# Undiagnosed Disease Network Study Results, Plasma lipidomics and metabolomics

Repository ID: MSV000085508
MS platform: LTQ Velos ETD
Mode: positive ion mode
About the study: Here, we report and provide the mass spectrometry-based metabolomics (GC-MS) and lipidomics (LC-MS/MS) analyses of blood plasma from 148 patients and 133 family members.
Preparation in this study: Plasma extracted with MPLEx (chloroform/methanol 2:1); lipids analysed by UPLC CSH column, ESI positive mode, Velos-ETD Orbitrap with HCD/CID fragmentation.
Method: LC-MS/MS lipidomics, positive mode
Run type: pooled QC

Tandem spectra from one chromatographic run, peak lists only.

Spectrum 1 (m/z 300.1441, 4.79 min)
# m/z,Intensity
106.0001,168
107.0053,70
151.0308,41
168.0084,71
169.1312,43
169.8811,42
180.1886,105
208.1867,166
214.1598,51
224.1321,42
225.0017,60
226.2349,75
241.7544,94
252.1947,158
254.1481,209
255.2192,49
258.0843,170
263.9346,91
265.1894,308
272.3256,69
282.1339,995
283.1905,1000

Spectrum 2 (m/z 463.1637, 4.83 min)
# m/z,Intensity
245.0392,31
253.0831,42
274.9093,198
351.0070,101
407.0161,1000
445.1909,60

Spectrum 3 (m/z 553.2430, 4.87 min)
# m/z,Intensity
311.2122,35
327.0771,31
468.4409,31
493.1140,58
495.1441,1000
535.2130,170

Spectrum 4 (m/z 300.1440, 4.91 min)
# m/z,Intensity
114.1166,98
122.9461,60
143.0423,71
167.9506,170
169.9818,43
184.1165,142
194.1284,49
199.0058,53
206.2584,45
213.0869,48
223.1643,65
225.0851,53
230.1912,75
235.1033,48
240.0431,202
244.1536,215
254.2440,134
255.1311,92
268.1553,38
282.1267,1000
283.0627,682
284.0630,61

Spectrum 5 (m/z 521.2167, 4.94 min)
# m/z,Intensity
264.2272,128
265.1589,54
279.2553,93
282.2256,49
311.2191,65
329.3209,67
345.2677,66
347.2350,537
365.2617,84
385.1151,105
395.0675,289
401.0860,71
423.1301,69
433.3910,48
457.2905,77
461.0461,157
463.1897,78
485.2650,263
502.4117,625
503.3846,1000
504.2962,159
512.7013,91

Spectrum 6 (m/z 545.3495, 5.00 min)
# m/z,Intensity
181.1128,73
343.1823,75
415.2633,116
425.1757,83
446.8124,69
457.3632,116
460.0608,77
485.2494,277
486.2289,121
487.3186,115
488.2880,68
491.5331,71
498.6603,85
501.2893,69
507.6969,88
509.5958,117
513.2839,164
527.2863,1000
528.3054,292
531.4146,68
536.1229,142
545.3416,289

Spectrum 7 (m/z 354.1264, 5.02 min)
# m/z,Intensity
103.0119,666
115.0534,153
175.0700,117
209.1907,149
210.1111,145
224.1490,118
230.1682,270
231.0601,519
267.2238,139
276.1547,122
294.1264,284
295.1463,429
295.9756,124
297.0034,169
308.1414,199
309.3484,510
313.2946,167
317.9629,113
322.0908,112
323.7118,124
336.1989,1000
337.1772,694

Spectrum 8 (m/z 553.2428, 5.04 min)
# m/z,Intensity
327.3617,35
455.2097,84
463.6630,30
465.4840,38
468.2404,89
479.2420,39
493.0959,85
495.1873,1000
509.5463,34
511.0609,41
517.3558,78
518.3104,32
521.2675,31
522.0815,32
526.6672,32
534.2917,38
535.3336,313
536.1694,37

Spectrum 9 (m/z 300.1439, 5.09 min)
# m/z,Intensity
97.0188,62
103.9774,51
109.0096,53
127.1171,46
140.1113,78
158.9963,60
167.9444,225
175.9670,229
181.1069,195
190.9529,172
232.2640,89
238.1858,79
239.1436,97
240.8352,100
244.1204,853
254.1625,356
258.1483,54
259.0847,145
268.2432,83
282.2858,1000
283.2638,788
284.0591,133

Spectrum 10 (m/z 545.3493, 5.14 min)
# m/z,Intensity
263.1992,99
309.1569,103
322.2473,168
357.1820,103
387.1733,116
404.4044,131
423.3633,246
427.3166,163
429.2986,142
446.8368,100
460.0927,107
484.2836,122
485.1495,516
485.8489,113
486.9700,333
495.1045,106
501.0932,180
502.9406,208
509.0222,112
513.3229,358
527.1996,1000
528.2577,463

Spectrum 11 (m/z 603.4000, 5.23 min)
# m/z,Intensity
94.0139,52
98.9838,67
149.9031,50
155.0104,521
175.1469,58
185.1313,59
189.1637,136
195.0747,55
203.1799,174
245.2252,71
259.2419,178
269.2262,575
287.2368,1000
296.2408,50
317.0637,187
322.1285,49
361.2738,417
430.7371,59
441.2406,304
505.7307,47
513.1169,53
545.9992,48

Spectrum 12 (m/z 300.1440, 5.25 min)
# m/z,Intensity
85.0872,47
109.1367,75
124.1634,103
141.0756,106
146.0026,36
161.1602,63
168.0804,117
171.1724,32
187.1921,38
202.1774,53
225.1782,38
238.2552,40
241.0028,306
244.1619,209
257.3203,42
258.0664,190
259.3166,37
264.2486,111
272.2514,42
282.1223,443
283.2222,1000
284.1351,301

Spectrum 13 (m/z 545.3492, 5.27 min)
# m/z,Intensity
196.9220,96
245.0183,328
255.0101,192
271.1622,117
297.1505,112
305.1122,140
353.1066,131
419.1674,341
431.2256,122
457.2839,122
472.6854,94
473.7615,146
485.3441,237
486.0329,153
487.1776,159
498.5003,129
503.0183,217
509.1384,260
513.2296,168
527.0836,1000
528.1501,296
536.4603,479

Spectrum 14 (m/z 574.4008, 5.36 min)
# m/z,Intensity
184.0453,175
295.0253,83
417.1607,135
476.3885,153
477.1068,104
487.3192,100
488.3624,149
489.0851,173
493.2704,81
507.3839,142
511.2808,137
514.1038,87
516.3439,115
517.2157,114
529.7825,100
538.4593,177
539.3321,130
542.3757,141
555.4501,312
556.3764,990
557.2420,1000
564.9936,76

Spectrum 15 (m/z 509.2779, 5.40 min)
# m/z,Intensity
284.0953,17
335.3214,21
339.2942,76
356.7822,16
371.2361,15
379.2509,15
411.1404,43
417.1938,12
449.3382,20
450.1858,30
451.1845,18
453.2367,362
454.2390,42
463.3380,14
465.1236,23
467.1848,13
473.3203,29
490.8348,71
491.4648,117
492.3206,23
500.9844,15
509.2750,1000

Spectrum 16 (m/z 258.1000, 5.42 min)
# m/z,Intensity
98.9904,217
127.8255,101
146.1543,42
147.0161,60
172.2106,60
179.1439,39
189.0441,59
194.1067,58
200.2532,201
201.1040,52
202.2052,73
214.1646,75
216.9423,42
221.2390,53
222.9150,35
226.1110,51
240.2622,743
241.1820,1000
241.9312,70

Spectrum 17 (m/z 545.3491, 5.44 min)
# m/z,Intensity
177.0743,219
245.0623,278
357.0691,404
359.2149,225
363.3209,204
385.1927,338
415.2363,465
419.0865,434
425.3728,257
429.4001,224
431.3952,263
447.3429,269
478.4871,243
485.0464,919
487.0939,235
501.2129,250
502.3445,217
503.3378,214
513.1693,295
526.2372,207
527.3672,1000
528.3018,418

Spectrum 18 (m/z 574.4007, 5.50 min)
# m/z,Intensity
104.1067,435
123.0851,87
133.0848,107
148.1465,99
184.0733,1000
271.8912,89
292.1363,105
366.3854,125
493.7426,126
533.0600,163

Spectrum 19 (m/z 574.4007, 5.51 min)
# m/z,Intensity
184.0389,73
441.0659,91
477.2556,148
485.2420,71
486.3515,67
487.2989,96
489.2700,76
490.0570,78
513.5564,110
515.6858,95
516.4199,101
530.4860,76
531.3919,63
538.3947,109
539.2048,93
541.3584,98
542.4301,112
555.3167,222
556.4094,1000
557.4185,696
565.8367,60
574.3990,510

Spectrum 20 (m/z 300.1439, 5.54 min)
# m/z,Intensity
129.9433,111
132.1756,74
146.1880,59
152.1444,141
153.0932,58
183.1446,67
200.0728,60
211.1407,58
225.1726,79
226.1430,272
227.1137,152
240.1336,137
241.0463,144
243.2322,124
258.2093,87
264.3050,77
269.1850,83
272.2525,181
282.0922,565
283.1764,1000
283.9484,59
285.9006,68

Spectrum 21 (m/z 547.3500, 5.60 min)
# m/z,Intensity
146.9558,71
162.8020,67
164.9319,76
168.2087,83
197.0771,85
213.0428,69
247.0242,74
252.9172,85
284.8698,1000
291.2331,87
306.8502,397
371.0775,68
386.8177,288
412.4065,73
466.7861,133

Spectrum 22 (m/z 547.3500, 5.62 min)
# m/z,Intensity
284.9092,120
331.2201,77
339.2353,111
357.2038,117
359.2701,93
371.1789,73
417.3241,88
448.8628,236
462.9984,192
483.8993,84
485.1729,105
487.2791,501
488.4044,190
489.3286,186
493.4739,69
503.0515,172
506.5322,79
511.4059,158
515.3503,240
529.2269,922
530.3165,1000
538.4393,219

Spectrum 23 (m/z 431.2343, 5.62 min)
# m/z,Intensity
98.9838,159
208.9527,42
245.0939,36
263.0464,91
319.1088,546
328.8336,93
375.1715,1000
413.3409,77

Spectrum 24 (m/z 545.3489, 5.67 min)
# m/z,Intensity
184.2072,79
221.1753,87
251.1734,74
311.0928,127
328.8482,55
341.0301,121
357.0287,90
359.3356,62
399.3504,109
411.4554,145
416.4787,62
446.2166,133
460.3036,67
465.7956,94
485.2204,230
486.1702,89
487.4136,251
509.4156,108
511.2005,123
513.4141,85
526.3709,217
527.4000,1000

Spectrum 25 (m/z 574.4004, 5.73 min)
# m/z,Intensity
399.2532,102
411.2303,98
417.1061,92
426.1979,95
441.2093,92
476.0776,101
485.1981,110
487.3011,221
489.1595,197
511.3233,112
514.2009,168
519.1618,119
529.6627,145
533.1063,104
538.2578,108
539.2363,138
541.4827,129
542.3896,290
555.2902,448
556.3559,1000
557.2729,637
559.2559,110

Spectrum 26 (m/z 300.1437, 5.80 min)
# m/z,Intensity
123.1110,82
129.9367,71
156.1558,104
168.1282,88
176.9956,100
186.1855,71
195.0923,93
197.2220,194
206.1382,108
225.1368,98
232.1306,231
237.7491,397
238.9566,75
239.9718,514
242.0352,131
244.3077,98
254.1422,543
264.0524,153
265.2218,124
272.1991,86
282.1706,1000
283.1749,670

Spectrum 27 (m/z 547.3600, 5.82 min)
# m/z,Intensity
284.8871,102
295.0453,64
337.9711,89
385.2066,64
403.4760,72
410.1587,66
427.1601,87
448.8242,172
459.2113,101
469.6712,64
474.7498,69
475.4104,179
487.1528,364
488.1357,259
489.1901,128
511.3244,130
512.3359,129
515.2715,221
529.2118,913
530.2317,1000
538.2190,851
538.9808,376

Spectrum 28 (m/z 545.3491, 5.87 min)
# m/z,Intensity
137.8951,153
158.0811,184
183.9809,394
207.0948,187
215.0835,210
329.3379,355
339.3365,353
355.2479,174
373.3707,219
433.3696,292
447.2078,800
455.4214,274
471.3859,223
483.1556,193
485.1364,779
499.6086,366
509.4500,257
513.4102,164
525.4294,202
526.4918,646
527.3659,1000
528.4745,177

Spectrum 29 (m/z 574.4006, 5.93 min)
# m/z,Intensity
148.9847,97
258.1581,108
375.2169,144
377.2769,108
419.3565,186
420.3185,324
431.3362,197
451.2939,293
452.3869,315
465.2353,134
467.3459,188
487.2171,602
489.2130,127
514.1144,137
515.9950,187
517.0090,100
529.3800,104
542.3583,254
555.3212,547
556.3264,1000
557.2440,280
566.1219,96

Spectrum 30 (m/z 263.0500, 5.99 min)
# m/z,Intensity
109.1357,57
119.1201,38
121.0612,36
124.8285,47
132.9640,43
148.9900,42
151.1613,46
161.1466,63
163.1382,98
165.0017,150
175.0677,53
177.0433,77
181.0502,103
183.0702,44
184.0991,37
184.9073,50
189.1326,130
203.1737,51
217.1970,55
221.1557,99
227.0636,112
245.0869,1000

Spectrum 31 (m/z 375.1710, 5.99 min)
# m/z,Intensity
263.0468,444
319.1093,1000
375.1722,659

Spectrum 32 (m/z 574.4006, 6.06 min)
# m/z,Intensity
293.1758,134
312.1191,191
369.1789,126
375.1681,262
403.0324,167
424.3325,168
454.3326,131
455.1798,229
458.1560,130
480.8211,167
487.3850,692
488.2855,578
489.1500,290
490.0111,196
515.0919,149
516.2108,252
533.0716,133
542.2682,149
555.6129,844
556.2745,1000
557.3673,720
566.1824,220

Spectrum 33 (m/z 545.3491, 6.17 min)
# m/z,Intensity
105.0295,54
184.0730,1000
185.0773,192
243.0161,48
408.9109,60
484.1917,213
508.4963,47

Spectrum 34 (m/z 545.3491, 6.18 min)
# m/z,Intensity
183.9868,377
185.0149,98
237.0647,46
357.1216,88
371.2208,56
385.2723,49
415.1115,90
451.2477,56
460.2359,49
465.6791,55
481.3478,45
483.3702,83
484.1842,425
485.1569,230
487.3174,77
489.1832,47
503.0887,64
509.4529,82
513.4937,74
526.4781,169
527.3372,1000
528.3279,145

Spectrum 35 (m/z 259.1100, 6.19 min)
# m/z,Intensity
203.0467,1000
259.1109,574

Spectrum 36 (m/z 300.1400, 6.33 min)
# m/z,Intensity
139.9901,76
150.9975,85
162.1675,120
163.1117,98
167.1420,106
167.9887,189
185.2005,87
204.9116,201
205.9955,156
212.1816,103
218.2279,143
226.9949,83
240.1553,107
245.0863,88
254.2404,139
257.2318,163
264.3035,258
265.1804,166
268.2503,74
282.0868,1000
283.1716,742
284.1183,345

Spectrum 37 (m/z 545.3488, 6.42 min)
# m/z,Intensity
184.0271,1000
185.0068,219
526.3445,184
527.3408,957

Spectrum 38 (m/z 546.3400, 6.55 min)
# m/z,Intensity
104.1068,41
184.0731,1000
185.0768,363
186.0775,219
528.3346,31
546.3482,56

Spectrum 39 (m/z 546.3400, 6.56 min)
# m/z,Intensity
184.0120,1000
185.0147,370
186.0167,193
485.2277,37
526.3676,46
527.3317,485
528.3067,957
529.3063,337

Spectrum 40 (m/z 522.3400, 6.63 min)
# m/z,Intensity
104.1068,40
184.0731,1000
185.0768,407
186.0775,288

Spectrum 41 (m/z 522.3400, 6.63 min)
# m/z,Intensity
184.0013,863
184.9876,370
185.9981,222
502.3153,44
503.2983,228
504.2759,1000

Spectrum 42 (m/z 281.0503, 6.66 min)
# m/z,Intensity
140.9418,37
143.0297,75
149.0887,120
150.8512,78
165.1890,67
171.0957,54
179.1136,60
185.1307,118
204.8501,67
206.0249,158
207.0252,787
211.1063,88
219.1728,96
221.1579,39
221.8553,74
225.1556,37
239.0385,111
240.0660,40
245.2049,262
263.2377,1000
264.2938,120
266.9251,80

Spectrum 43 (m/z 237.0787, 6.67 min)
# m/z,Intensity
103.0054,33
104.0766,893
105.1282,141
109.0472,116
121.0526,36
130.9523,68
137.0609,52
152.9293,35
155.1282,31
167.1335,69
171.1089,63
179.1367,266
181.0729,117
195.0756,122
201.1623,102
209.1962,76
218.2603,407
219.1509,1000
220.2560,34

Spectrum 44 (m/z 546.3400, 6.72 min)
# m/z,Intensity
104.1067,400
105.1100,118
184.0732,1000
185.0768,330
186.0776,195
527.3323,36
528.3349,75
546.3455,169

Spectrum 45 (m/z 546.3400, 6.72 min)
# m/z,Intensity
183.9756,343
184.9822,110
185.9891,47
485.1200,37
526.3563,32
527.2736,1000
528.2412,812
529.2560,211

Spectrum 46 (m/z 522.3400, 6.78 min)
# m/z,Intensity
104.1067,454
105.1100,138
184.0731,1000
185.0768,361
186.0776,233
503.3322,34
504.3346,157
522.3452,663

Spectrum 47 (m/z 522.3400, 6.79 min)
# m/z,Intensity
184.0202,297
185.0514,118
186.0543,67
502.3209,45
503.3444,460
504.3244,1000

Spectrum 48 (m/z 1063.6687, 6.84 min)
# m/z,Intensity
104.1068,635
124.9997,36
184.0732,1000
258.1101,30
483.2479,115
484.2517,138
485.2545,75
502.3295,78
520.3398,395
526.3290,73
543.3261,37
544.3396,395

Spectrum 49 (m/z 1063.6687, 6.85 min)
# m/z,Intensity
483.2182,45
484.2314,48
485.2953,31
502.3090,131
520.3129,783
526.3096,143
534.3308,62
542.2945,201
543.3472,253
544.3090,1000
558.3317,64
623.4079,203
647.3947,232

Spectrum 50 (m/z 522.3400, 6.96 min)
# m/z,Intensity
184.0575,182
185.0555,64
186.0921,50
502.3471,44
503.3889,104
504.3465,1000

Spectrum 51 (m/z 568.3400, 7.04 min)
# m/z,Intensity
104.1068,45
146.9817,706
184.0733,65
363.2892,286
385.2710,153
455.2170,250
456.2203,64
509.2634,1000
568.3389,392

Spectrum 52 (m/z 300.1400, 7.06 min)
# m/z,Intensity
106.1276,82
109.1259,65
135.9096,81
157.1754,111
168.2118,53
173.1819,49
174.1454,83
199.1761,184
200.2020,233
216.1817,58
226.2804,339
228.2285,116
237.1334,81
239.1921,154
240.1465,350
240.9423,92
243.1779,255
244.0038,86
254.8445,150
265.2057,113
282.3329,1000
283.2584,892

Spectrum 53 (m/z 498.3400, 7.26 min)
# m/z,Intensity
104.1068,39
184.0731,1000
185.0768,422
186.0775,329
498.3445,39

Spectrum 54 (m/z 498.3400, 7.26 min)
# m/z,Intensity
184.0049,877
185.0109,381
186.0105,267
478.2735,43
479.3170,334
480.2851,1000

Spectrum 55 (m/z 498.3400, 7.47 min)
# m/z,Intensity
104.1068,380
105.1101,121
184.0732,1000
185.0769,363
186.0776,222
479.3321,42
480.3351,73
498.3453,221

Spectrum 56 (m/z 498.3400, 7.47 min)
# m/z,Intensity
104.1205,85
105.0950,33
184.0546,338
185.0341,109
479.3617,1000
480.2527,317

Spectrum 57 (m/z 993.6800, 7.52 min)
# m/z,Intensity
104.1068,588
105.1101,99
124.9998,31
184.0733,1000
185.0769,196
186.0777,66
478.3296,74
479.3328,101
480.3353,67
496.3403,391
497.3432,602
498.3455,399

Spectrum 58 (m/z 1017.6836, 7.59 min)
# m/z,Intensity
104.1068,155
124.9997,31
184.0731,1000
478.3295,41
496.3397,245
522.3555,57

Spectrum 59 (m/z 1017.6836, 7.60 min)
# m/z,Intensity
478.2357,169
496.2570,1000
504.2793,133
510.2695,73
522.2420,943
536.2776,57
625.3338,341
679.2735,71

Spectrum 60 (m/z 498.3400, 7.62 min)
# m/z,Intensity
104.1068,461
105.1100,143
184.0732,1000
185.0769,401
186.0776,297
315.2792,31
480.3354,104
498.3453,347

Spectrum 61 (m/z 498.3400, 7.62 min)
# m/z,Intensity
104.0386,75
105.0310,35
184.0439,238
185.0335,100
186.0439,57
478.3651,59
479.3672,430
480.3331,1000

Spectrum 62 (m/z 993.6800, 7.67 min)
# m/z,Intensity
104.1068,656
105.1100,110
184.0732,1000
185.0770,190
186.0777,66
459.2494,35
478.3293,84
479.3318,97
480.3358,69
496.3397,460
497.3428,678
498.3452,453

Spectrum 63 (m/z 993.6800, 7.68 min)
# m/z,Intensity
478.2530,108
479.2506,166
480.2554,124
496.2450,687
497.2632,1000
498.2587,741
510.3253,50
511.2798,94
512.3323,43
518.3264,80
599.3492,120
600.3770,311
601.3963,288
